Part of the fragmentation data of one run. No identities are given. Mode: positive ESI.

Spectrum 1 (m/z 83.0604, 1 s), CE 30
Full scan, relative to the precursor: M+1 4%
56.0498:2 83.0604:100

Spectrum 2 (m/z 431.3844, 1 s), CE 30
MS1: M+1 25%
52.0208:28 81.0698:31 95.0855:53 107.0855:37 200.1304:100 272.0747:27 337.3551:37

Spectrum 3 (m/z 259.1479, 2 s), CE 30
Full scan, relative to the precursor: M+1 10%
58.2362:71 58.9615:77 65.1165:70 96.3170:72 108.7113:84 156.0029:100 202.7462:79

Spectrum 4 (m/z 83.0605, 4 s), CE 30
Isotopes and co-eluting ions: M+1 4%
56.0498:2 83.0605:100

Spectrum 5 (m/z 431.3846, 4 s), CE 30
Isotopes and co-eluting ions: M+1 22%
81.0699:100 95.0860:67 107.0855:60 109.1018:54 163.1485:66 175.1500:66 200.1470:96 228.1955:74

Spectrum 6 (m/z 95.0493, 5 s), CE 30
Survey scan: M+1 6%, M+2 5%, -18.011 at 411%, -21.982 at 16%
67.0543:47 95.0493:100

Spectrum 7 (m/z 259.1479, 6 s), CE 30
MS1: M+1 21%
54.5222:60 57.8256:63 77.1033:69 77.1098:61 86.0298:57 199.5475:100 229.5739:72

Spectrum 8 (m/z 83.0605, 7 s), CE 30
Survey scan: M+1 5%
56.0498:2 83.0605:100

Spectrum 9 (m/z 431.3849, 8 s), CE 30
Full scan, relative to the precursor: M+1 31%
51.9930:58 55.0545:56 69.0182:51 69.0648:43 93.0697:57 95.0857:89 107.0851:57 109.1006:50 173.1320:51 200.1420:77 228.1958:100

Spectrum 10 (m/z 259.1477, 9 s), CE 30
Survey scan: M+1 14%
52.2034:82 61.2879:71 61.2914:100 167.7749:81 177.7820:86 237.2444:98 241.1253:80

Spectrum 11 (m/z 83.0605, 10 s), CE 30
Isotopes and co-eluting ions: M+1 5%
56.0498:2 83.0605:100

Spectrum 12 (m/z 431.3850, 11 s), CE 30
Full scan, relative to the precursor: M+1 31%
52.0596:46 81.0701:73 95.0855:85 107.0855:64 197.1191:100 197.1401:93 228.1952:54

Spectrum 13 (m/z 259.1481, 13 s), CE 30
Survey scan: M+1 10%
50.2486:76 53.5713:76 55.7316:71 59.7979:74 72.3546:87 75.0031:76 95.3787:88 102.7179:79 173.5532:81 218.9257:100

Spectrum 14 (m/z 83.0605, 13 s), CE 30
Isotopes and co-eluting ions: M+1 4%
56.0498:2 83.0605:100

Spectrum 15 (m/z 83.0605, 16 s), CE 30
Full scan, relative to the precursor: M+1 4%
56.0498:2 83.0605:100

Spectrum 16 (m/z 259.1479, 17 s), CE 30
60.1013:81 95.0812:88 101.2874:96 115.4771:96 163.7222:100

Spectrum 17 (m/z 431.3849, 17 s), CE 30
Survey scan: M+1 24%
81.0699:100 89.0014:58 95.0854:91 97.1013:61 107.0863:59 163.1472:62 173.1331:71 174.0311:61 200.1331:90 228.1963:56 275.9221:56 347.9358:53

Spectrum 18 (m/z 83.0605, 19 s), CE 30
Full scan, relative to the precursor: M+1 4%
56.0499:2 83.0604:100

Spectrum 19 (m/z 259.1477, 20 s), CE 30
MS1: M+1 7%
52.2530:50 70.3859:50 72.8273:55 78.5283:67 88.0688:53 120.6206:61 152.2326:64 199.5368:68 199.5551:100

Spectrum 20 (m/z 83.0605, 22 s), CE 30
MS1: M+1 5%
56.0498:2 83.0605:100

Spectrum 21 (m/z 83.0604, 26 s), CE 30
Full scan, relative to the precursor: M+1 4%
56.0499:2 83.0605:100

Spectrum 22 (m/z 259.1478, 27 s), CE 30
71.7370:100 79.3335:81 106.8739:82

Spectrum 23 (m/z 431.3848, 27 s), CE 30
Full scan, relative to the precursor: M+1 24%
64.0554:41 70.9014:46 81.0699:88 83.0857:48 95.0855:100 107.0849:69 163.1486:67 175.1476:55 228.1964:48 354.1835:46

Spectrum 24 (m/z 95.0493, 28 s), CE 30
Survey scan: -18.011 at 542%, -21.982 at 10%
67.0541:18 95.0491:100

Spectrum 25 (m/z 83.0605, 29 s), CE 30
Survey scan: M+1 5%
56.0498:2 83.0605:100

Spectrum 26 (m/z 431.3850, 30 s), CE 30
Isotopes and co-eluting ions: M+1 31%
81.0699:95 93.8939:26 95.0856:100 97.1014:31 107.0860:30 123.1174:27 131.0857:28 139.9760:25 163.1490:30 228.1955:28 379.9717:26

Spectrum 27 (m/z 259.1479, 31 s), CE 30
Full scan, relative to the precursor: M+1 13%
58.0310:89 79.2661:99 94.2329:98 94.9946:98 95.0139:97 99.5377:100

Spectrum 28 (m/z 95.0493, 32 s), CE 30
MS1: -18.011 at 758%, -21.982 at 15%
67.0543:53 95.0493:100

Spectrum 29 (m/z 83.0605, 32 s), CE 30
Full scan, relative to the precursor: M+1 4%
56.0498:2 83.0605:100

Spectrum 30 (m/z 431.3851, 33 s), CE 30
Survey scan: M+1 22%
67.0542:51 81.0698:100 95.0857:74 107.0858:89 123.0631:52 228.1955:73 429.7186:62

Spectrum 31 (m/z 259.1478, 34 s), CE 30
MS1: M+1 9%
53.2793:78 58.4897:100 70.5014:82 77.2066:84 79.3853:87 92.9063:95 109.3664:83 163.6252:97 198.4384:80 200.4471:84

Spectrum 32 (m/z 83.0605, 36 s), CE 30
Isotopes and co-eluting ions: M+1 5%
56.0499:2 83.0605:100

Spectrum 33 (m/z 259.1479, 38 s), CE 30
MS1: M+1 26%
74.3115:68 91.6025:64 92.5257:62 106.4281:63 199.9342:100 247.4713:73 254.3801:80

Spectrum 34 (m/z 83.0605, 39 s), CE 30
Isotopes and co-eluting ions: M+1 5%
56.0499:2 83.0605:100

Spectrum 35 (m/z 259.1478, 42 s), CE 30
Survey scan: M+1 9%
67.3289:88 71.4973:92 77.7314:81 84.6727:78 100.9396:100 156.4822:88

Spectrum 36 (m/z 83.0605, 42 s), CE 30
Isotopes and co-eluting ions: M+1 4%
56.0499:2 83.0605:100

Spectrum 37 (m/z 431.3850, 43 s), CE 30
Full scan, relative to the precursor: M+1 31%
50.0391:36 55.0547:41 67.0546:51 81.0699:91 95.0854:100 118.9704:44 228.1957:56 239.0846:38 276.7759:42 337.7610:41

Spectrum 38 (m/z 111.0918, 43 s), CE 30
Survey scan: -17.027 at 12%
70.0653:23 111.0918:100

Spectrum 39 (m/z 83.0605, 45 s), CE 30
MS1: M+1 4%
56.0498:2 83.0605:100

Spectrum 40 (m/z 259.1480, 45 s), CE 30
74.1923:73 112.7944:76 129.5524:99 197.4879:100

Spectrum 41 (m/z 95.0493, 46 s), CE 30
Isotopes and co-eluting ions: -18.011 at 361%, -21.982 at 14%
67.0545:29 95.0493:100

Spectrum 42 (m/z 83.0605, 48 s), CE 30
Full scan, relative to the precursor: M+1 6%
56.0499:2 83.0605:100

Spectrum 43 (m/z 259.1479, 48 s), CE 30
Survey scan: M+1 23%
52.9228:43 59.5226:46 62.3895:45 63.3174:43 66.7892:45 151.4067:46 199.5466:100 199.5638:55

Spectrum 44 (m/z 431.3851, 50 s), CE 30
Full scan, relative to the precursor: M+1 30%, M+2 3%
67.0548:28 81.0699:36 95.0855:36 197.1487:100 197.1675:34 225.0105:28 228.1970:29 304.1853:44

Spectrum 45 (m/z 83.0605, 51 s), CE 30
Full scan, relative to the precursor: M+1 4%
56.0499:2 83.0605:100

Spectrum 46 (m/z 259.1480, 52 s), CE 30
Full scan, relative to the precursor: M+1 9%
50.8093:13 58.7042:15 77.4717:15 89.3850:16 134.4178:14 196.7222:100

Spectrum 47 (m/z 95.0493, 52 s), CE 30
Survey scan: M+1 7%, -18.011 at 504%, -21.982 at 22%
55.0548:27 67.0542:20 70.0643:14 95.0492:100

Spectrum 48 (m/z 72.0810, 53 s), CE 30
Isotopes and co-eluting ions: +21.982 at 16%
55.0545:23 72.0809:100

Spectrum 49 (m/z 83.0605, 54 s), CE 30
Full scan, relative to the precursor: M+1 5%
56.0498:2 83.0605:100

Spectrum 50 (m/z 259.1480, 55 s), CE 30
54.2457:5 74.4021:4 114.7314:5 132.2717:5 142.7294:5 154.6056:5 158.5230:6 179.0705:100

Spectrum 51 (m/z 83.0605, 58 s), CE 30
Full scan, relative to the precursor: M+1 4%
56.0498:2 83.0605:100

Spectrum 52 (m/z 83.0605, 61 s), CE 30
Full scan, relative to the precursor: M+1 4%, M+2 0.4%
56.0498:2 83.0605:100

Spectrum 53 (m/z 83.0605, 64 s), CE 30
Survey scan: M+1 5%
56.0498:2 83.0605:100

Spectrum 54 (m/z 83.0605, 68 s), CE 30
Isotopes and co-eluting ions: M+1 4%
56.0498:2 83.0605:100

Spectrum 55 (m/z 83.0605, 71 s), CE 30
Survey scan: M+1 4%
56.0499:2 83.0605:100

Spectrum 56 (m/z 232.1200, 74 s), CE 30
58.0218:19 58.0255:14 142.0040:12 158.0272:11 159.0310:18 171.0573:72 172.0606:100 215.0932:24

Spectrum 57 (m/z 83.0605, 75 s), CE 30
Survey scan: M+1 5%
56.0498:2 83.0605:100

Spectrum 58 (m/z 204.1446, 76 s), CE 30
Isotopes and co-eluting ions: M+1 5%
51.0340:1 51.0369:1 116.1087:1 144.1041:14 204.1446:100

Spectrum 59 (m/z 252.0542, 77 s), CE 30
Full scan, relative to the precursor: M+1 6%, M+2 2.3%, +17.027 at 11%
66.9786:46 95.0016:42 137.0600:100 200.9703:67

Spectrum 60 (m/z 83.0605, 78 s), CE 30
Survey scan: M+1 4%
56.0498:2 83.0605:100

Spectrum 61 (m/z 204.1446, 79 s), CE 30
108.8799:1 144.1044:14 200.1502:2 204.1446:100

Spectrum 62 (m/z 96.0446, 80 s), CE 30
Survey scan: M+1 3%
68.0497:3 96.0445:100

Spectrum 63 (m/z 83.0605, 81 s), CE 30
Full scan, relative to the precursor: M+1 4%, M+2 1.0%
56.0498:2 83.0605:100

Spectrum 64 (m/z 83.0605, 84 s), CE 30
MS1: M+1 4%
56.0499:2 83.0605:100

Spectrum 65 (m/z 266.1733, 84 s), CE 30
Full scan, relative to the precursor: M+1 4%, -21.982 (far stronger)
266.1733:100

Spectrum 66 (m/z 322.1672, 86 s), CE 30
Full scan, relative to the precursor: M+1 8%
58.2658:75 74.7598:96 91.6459:77 181.4607:83 209.1174:100 303.1697:97

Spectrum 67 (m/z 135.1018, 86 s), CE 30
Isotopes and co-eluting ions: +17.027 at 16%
128.9258:100

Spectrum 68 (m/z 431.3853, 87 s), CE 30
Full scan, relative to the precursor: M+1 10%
71.9338:55 81.0697:100 95.0855:74 97.0479:49 327.9462:63

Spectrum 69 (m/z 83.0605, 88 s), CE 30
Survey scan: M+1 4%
56.0498:2 83.0605:100

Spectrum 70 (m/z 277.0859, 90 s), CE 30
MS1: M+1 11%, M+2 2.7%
61.9821:83 259.1023:89 272.0583:100

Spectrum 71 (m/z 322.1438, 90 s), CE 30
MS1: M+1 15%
202.9520:100 253.1878:85 277.0855:85

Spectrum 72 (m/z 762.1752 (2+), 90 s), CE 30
152.0709:22 232.0281:87 249.0546:100 266.0813:34 383.0916:4 400.1185:9 417.1453:5 497.1018:7 514.1283:2

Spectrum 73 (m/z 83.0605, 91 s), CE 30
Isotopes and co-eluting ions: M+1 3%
56.0498:2 83.0605:100

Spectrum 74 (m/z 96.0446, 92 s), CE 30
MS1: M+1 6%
68.0497:3 96.0446:100

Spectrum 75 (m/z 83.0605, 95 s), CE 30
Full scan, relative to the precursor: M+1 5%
56.0499:2 83.0605:100

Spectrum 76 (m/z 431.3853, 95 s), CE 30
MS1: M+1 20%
81.0700:92 95.0857:100 97.1011:52 109.1013:55 131.0861:49 163.1487:55 173.1327:60 190.9543:55 191.9286:56 218.9278:44 228.1954:67

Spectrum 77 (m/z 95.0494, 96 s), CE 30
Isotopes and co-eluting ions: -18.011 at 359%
67.0546:17 95.0493:100

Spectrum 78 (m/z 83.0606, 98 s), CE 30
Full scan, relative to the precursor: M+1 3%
56.0499:2 83.0605:100

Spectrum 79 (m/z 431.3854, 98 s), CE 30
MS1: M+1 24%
62.9001:37 81.0699:100 83.0857:77 95.0856:86 97.1017:41 173.1328:71 175.1488:55 200.0387:73 240.8853:51 298.6986:40 316.8505:45 318.8510:42

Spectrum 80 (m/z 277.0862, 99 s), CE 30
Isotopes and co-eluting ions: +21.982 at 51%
59.1899:46 73.5052:47 125.0002:53 197.0387:100 198.2593:62 198.2772:85

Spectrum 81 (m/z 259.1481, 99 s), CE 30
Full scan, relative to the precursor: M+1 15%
54.4384:63 71.7997:67 96.5493:68 114.3736:64 201.5701:100

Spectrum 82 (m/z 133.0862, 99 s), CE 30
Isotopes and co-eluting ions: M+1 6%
73.0863:20 74.0632:19 89.0596:100

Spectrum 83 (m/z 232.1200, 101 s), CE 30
110.0603:12 152.0709:100

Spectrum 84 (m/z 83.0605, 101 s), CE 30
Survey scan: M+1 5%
56.0499:2 83.0605:100

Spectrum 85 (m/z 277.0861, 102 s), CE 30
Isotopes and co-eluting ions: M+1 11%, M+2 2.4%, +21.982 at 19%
50.9270:49 58.0101:44 148.9752:50 197.0378:100

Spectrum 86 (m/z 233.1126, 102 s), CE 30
110.0603:4 111.0637:9 152.0710:11 153.0744:100

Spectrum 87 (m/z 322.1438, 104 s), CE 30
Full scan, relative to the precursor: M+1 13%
133.8802:56 277.0851:100

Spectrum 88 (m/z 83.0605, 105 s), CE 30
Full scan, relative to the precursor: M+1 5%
56.0499:2 83.0605:100

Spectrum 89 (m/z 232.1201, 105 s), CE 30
110.0602:12 152.0709:100

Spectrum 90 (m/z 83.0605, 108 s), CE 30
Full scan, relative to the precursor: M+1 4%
56.0499:2 83.0605:100

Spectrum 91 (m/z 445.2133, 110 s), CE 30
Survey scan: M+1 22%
53.9037:2 78.9691:2 112.0762:2 133.0646:2 160.1309:2 232.8041:2 312.1602:3 438.4835:2 445.2134:100

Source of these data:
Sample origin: Homo sapiens
Acquired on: Thermo Q Exactive Plus Orbitrap
Time: time point 9
Method: HILIC, positive mode
Material: jejunum lumen supernatant
This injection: factor: Time point 9
Data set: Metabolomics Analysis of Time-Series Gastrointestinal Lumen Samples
